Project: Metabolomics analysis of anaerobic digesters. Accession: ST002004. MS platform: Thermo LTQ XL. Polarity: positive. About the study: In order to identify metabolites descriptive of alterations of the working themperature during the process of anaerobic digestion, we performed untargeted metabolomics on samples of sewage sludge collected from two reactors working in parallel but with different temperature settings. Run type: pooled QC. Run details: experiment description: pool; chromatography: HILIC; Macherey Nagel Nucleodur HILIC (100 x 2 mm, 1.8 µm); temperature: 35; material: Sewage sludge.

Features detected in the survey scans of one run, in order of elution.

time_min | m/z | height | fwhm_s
8.86 | 288.117 | 1.9e4 | 7
8.86 | 126.022 | 1.8e4 | 4
8.86 | 541.337 | 1.5e4 | 12
8.86 | 551.801 | 1.1e4 | 27
8.86 | 345.170 | 9.8e3 | 13
8.86 | 158.985 | 8.0e3 | 12
8.88 | 165.109 | 8.7e4 | 10
8.88 | 406.202 | 1.0e4 | 46
8.88 | 555.854 | 8.9e3 | 10
8.88 | 387.260 | 8.2e3 | 4
8.89 | 153.032 | 1.9e4 | 27
8.89 | 286.122 | 1.3e4 | 9
8.91 | 60.044 | 2.7e5 | 5
8.91 | 164.113 | 3.0e4 | 13
8.91 | 164.106 | 2.7e4 | 7
8.91 | 129.102 | 1.0e4 | 21
8.91 | 598.295 | 8.3e3 | 16
8.92 | 86.096 | 4.2e4 | 28
8.92 | 237.123 | 1.5e4 | 12
8.94 | 164.116 | 1.4e4 | 19
8.94 | 273.030 | 1.2e4 | 32
8.95 | 60.044 | 3.6e5 | 14
8.95 | 587.830 | 2.7e4 | 20
8.95 | 577.867 | 2.1e4 | 16
8.95 | 114.091 | 1.4e4 | 18
8.95 | 253.118 | 1.2e4 | 32
8.97 | 139.050 | 1.5e4 | 18
8.97 | 207.159 | 8.0e3 | 28
8.98 | 609.844 | 2.0e4 | 15
8.98 | 370.295 | 1.6e4 | 6
8.98 | 139.991 | 8.0e3 | 8
9.01 | 541.838 | 1.1e4 | 21
9.01 | 98.975 | 9.7e3 | 9
9.01 | 632.358 | 8.2e3 | 5
9.03 | 286.120 | 2.2e4 | 17
9.03 | 599.379 | 2.1e4 | 16
9.03 | 288.191 | 1.4e4 | 9
9.03 | 182.031 | 9.8e3 | 10
9.04 | 620.309 | 1.6e4 | 15
9.06 | 610.346 | 1.2e4 | 19
9.07 | 165.109 | 7.4e4 | 4
9.07 | 199.038 | 3.0e4 | 70
9.07 | 288.117 | 1.6e4 | 7
9.07 | 359.228 | 1.4e4 | 34
9.07 | 162.148 | 1.3e4 | 5
9.07 | 573.814 | 1.2e4 | 5
9.07 | 621.893 | 1.2e4 | 22
9.07 | 303.210 | 8.8e3 | 8
9.09 | 233.149 | 9.2e4 | 12
9.09 | 563.852 | 1.5e4 | 6
9.09 | 60.057 | 1.1e4 | 5
9.09 | 132.103 | 8.7e3 | 11
9.12 | 56.049 | 8.4e3 | 21
9.12 | 83.060 | 7.6e3 | 6
9.13 | 621.392 | 2.1e4 | 16
9.13 | 116.081 | 1.3e4 | 7
9.15 | 162.148 | 1.3e4 | 9
9.15 | 398.001 | 1.2e4 | 35
9.15 | 304.186 | 9.1e3 | 9
9.16 | 64.015 | 1.2e5 | 37
9.16 | 268.096 | 2.5e4 | 5
9.16 | 632.358 | 1.6e4 | 14
9.16 | 595.827 | 1.2e4 | 15
9.16 | 642.823 | 9.6e3 | 6
9.16 | 98.975 | 9.5e3 | 12
9.16 | 213.934 | 9.5e3 | 19
9.16 | 195.043 | 8.6e3 | 19
9.18 | 140.001 | 2.0e5 | 74
9.18 | 181.028 | 1.6e5 | 97
9.18 | 60.057 | 1.0e4 | 9
9.18 | 247.166 | 9.8e3 | 19
9.19 | 165.109 | 7.1e4 | 7
9.19 | 146.094 | 1.1e4 | 20
9.21 | 74.096 | 9.8e4 | 34
9.21 | 631.857 | 1.6e4 | 16
9.21 | 155.087 | 1.3e4 | 7
9.21 | 151.096 | 1.1e4 | 20
9.22 | 268.097 | 2.5e4 | 29
9.22 | 664.335 | 1.3e4 | 10
9.22 | 653.871 | 1.2e4 | 15
9.24 | 60.044 | 3.1e5 | 9
9.24 | 596.330 | 1.1e4 | 7
9.24 | 177.142 | 8.8e3 | 15
9.25 | 392.315 | 9.7e3 | 9
9.25 | 126.021 | 8.6e3 | 13
9.25 | 199.180 | 8.5e3 | 23
9.25 | 77.071 | 7.7e3 | 7
9.27 | 203.138 | 1.3e5 | 12
9.27 | 179.035 | 1.3e4 | 17
9.27 | 642.322 | 1.1e4 | 20
9.27 | 60.349 | 8.5e3 | 73
9.28 | 182.081 | 4.6e4 | 13
9.28 | 335.110 | 2.6e4 | 18
9.28 | 286.120 | 2.4e4 | 17
9.28 | 643.406 | 1.6e4 | 21
9.28 | 291.083 | 1.0e4 | 19
9.30 | 326.065 | 2.2e4 | 9
9.30 | 112.895 | 2.1e4 | 47
9.30 | 256.964 | 1.7e4 | 22
9.30 | 607.376 | 1.5e4 | 22
